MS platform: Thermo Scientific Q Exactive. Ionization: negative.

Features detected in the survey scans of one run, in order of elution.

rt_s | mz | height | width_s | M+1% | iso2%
268 | 148.906 | 2.0e5 | 6 | - | -
269 | 222.096 | 4.5e4 | 14 | - | -
269 | 269.139 | 3.8e4 | 11 | - | -
270 | 120.987 | 4.0e4 | 83 | - | -
270 | 113.025 | 1.2e5 | 119 | - | -
271 | 141.071 | 3.0e5 | 8 | - | -
272 | 182.921 | 1.7e5 | 15 | - | -
273 | 126.056 | 1.8e5 | 179 | - | -
274 | 311.975 | 4.3e4 | 44 | - | -
274 | 418.001 | 3.4e4 | 14 | - | -
275 | 514.672 | 4.4e4 | 15 | - | -
277 | 254.982 | 1.5e5 | 31 | - | -
278 | 302.155 | 9.4e4 | 17 | - | -
278 | 74.024 | 6.7e4 | 27 | - | -
278 | 353.007 | 4.4e4 | 9 | - | -
278 | 525.665 | 3.9e4 | 20 | - | -
278 | 83.001 | 3.8e4 | 8 | - | -
278 | 123.989 | 3.7e4 | 27 | - | -
279 | 182.921 | 2.2e5 | 12 | - | -
279 | 203.930 | 4.4e4 | 39 | - | -
279 | 370.017 | 3.3e4 | 15 | - | -
281 | 310.091 | 3.5e5 | 14 | - | -
281 | 114.936 | 1.9e5 | 10 | - | -
281 | 288.014 | 7.8e4 | 46 | - | -
282 | 275.108 | 3.8e4 | 18 | - | -
283 | 124.051 | 2.4e5 | 10 | - | -
283 | 222.135 | 1.8e5 | 8 | - | -
284 | 91.031 | 3.7e4 | 13 | - | -
286 | 141.070 | 2.9e5 | 17 | - | -
286 | 423.175 | 4.9e4 | 12 | - | -
286 | 248.197 | 6.2e4 | 37 | - | -
286 | 501.665 | 4.1e4 | 11 | - | -
287 | 148.906 | 1.3e5 | 8 | - | -
287 | 246.056 | 8.0e4 | 31 | - | -
287 | 513.665 | 4.4e4 | 23 | - | -
288 | 114.936 | 1.9e5 | 8 | - | -
288 | 146.046 | 6.8e4 | 29 | - | -
288 | 242.052 | 5.2e4 | 42 | - | -
288 | 83.050 | 3.7e4 | 21 | - | -
289 | 136.862 | 1.5e5 | 64 | - | -
289 | 227.015 | 3.7e4 | 64 | - | -
290 | 182.921 | 2.2e5 | 21 | - | -
290 | 134.036 | 3.3e4 | 49 | - | -
290 | 158.910 | 3.3e4 | 8 | - | -
291 | 261.067 | 7.6e4 | 30 | - | -
292 | 274.068 | 4.7e4 | 37 | - | -
292 | 91.031 | 4.0e4 | 10 | - | -
294 | 140.963 | 2.9e5 | 11 | - | -
294 | 248.198 | 4.4e4 | 8 | - | -
294 | 299.069 | 3.7e4 | 37 | - | -
296 | 204.970 | 4.7e4 | 7 | - | -
296 | 179.919 | 5.9e4 | 43 | - | -
297 | 148.906 | 1.2e5 | 7 | - | -
297 | 184.996 | 6.4e4 | 13 | - | -
297 | 83.001 | 3.6e4 | 4 | - | -
297 | 120.988 | 3.4e4 | 4 | - | -
299 | 141.071 | 2.9e5 | 5 | - | -
299 | 185.157 | 7.2e4 | 16 | - | -
299 | 204.970 | 3.7e4 | 4 | - | -
300 | 74.024 | 4.1e4 | 4 | - | -
301 | 184.995 | 7.1e4 | 4 | - | -
302 | 204.970 | 5.1e4 | 4 | - | -
303 | 212.068 | 5.2e4 | 36 | - | -
304 | 148.906 | 1.5e5 | 7 | - | -
304 | 293.176 | 1.5e5 | 20 | 19 | -
305 | 114.936 | 2.2e5 | 7 | - | -
305 | 184.996 | 7.2e4 | 5 | - | -
305 | 213.015 | 7.2e4 | 39 | - | -
305 | 83.001 | 3.9e4 | 4 | - | -
305 | 113.989 | 3.3e4 | 44 | - | -
306 | 182.922 | 1.9e5 | 11 | - | -
306 | 173.956 | 1.2e5 | 64 | - | -
306 | 217.108 | 5.5e4 | 8 | - | -
306 | 171.958 | 2.9e5 | 65 | - | -
306 | 213.150 | 7.6e4 | 102 | - | -
307 | 371.160 | 3.0e5 | 30 | - | -
307 | 160.935 | 1.9e5 | 56 | - | -
307 | 143.023 | 1.5e5 | 36 | - | -
307 | 185.157 | 9.1e4 | 15 | - | -
307 | 377.130 | 8.1e4 | 29 | - | -
307 | 75.000 | 7.9e4 | 33 | - | -
307 | 409.103 | 4.2e4 | 37 | - | -
307 | 92.063 | 3.7e4 | 33 | - | -
307 | 391.197 | 3.3e4 | 24 | - | -
308 | 327.100 | 1.5e5 | 33 | - | -
308 | 199.134 | 5.9e4 | 34 | - | -
308 | 91.031 | 5.6e4 | 13 | - | -
308 | 90.019 | 3.3e5 | 38 | - | -
308 | 211.073 | 2.7e5 | 33 | - | -
308 | 131.045 | 9.0e4 | 34 | - | -
308 | 108.030 | 6.5e4 | 15 | - | -
308 | 247.946 | 6.1e4 | 15 | - | -
308 | 134.895 | 4.6e4 | 12 | - | -
308 | 373.125 | 4.5e4 | 11 | - | -
308 | 152.047 | 4.4e4 | 47 | - | -
308 | 73.020 | 3.3e4 | 29 | - | -
309 | 565.229 | 1.4e5 | 12 | - | -
309 | 100.031 | 9.9e4 | 31 | - | -
309 | 187.072 | 8.9e4 | 11 | - | -
309 | 217.108 | 7.5e4 | 3 | - | -
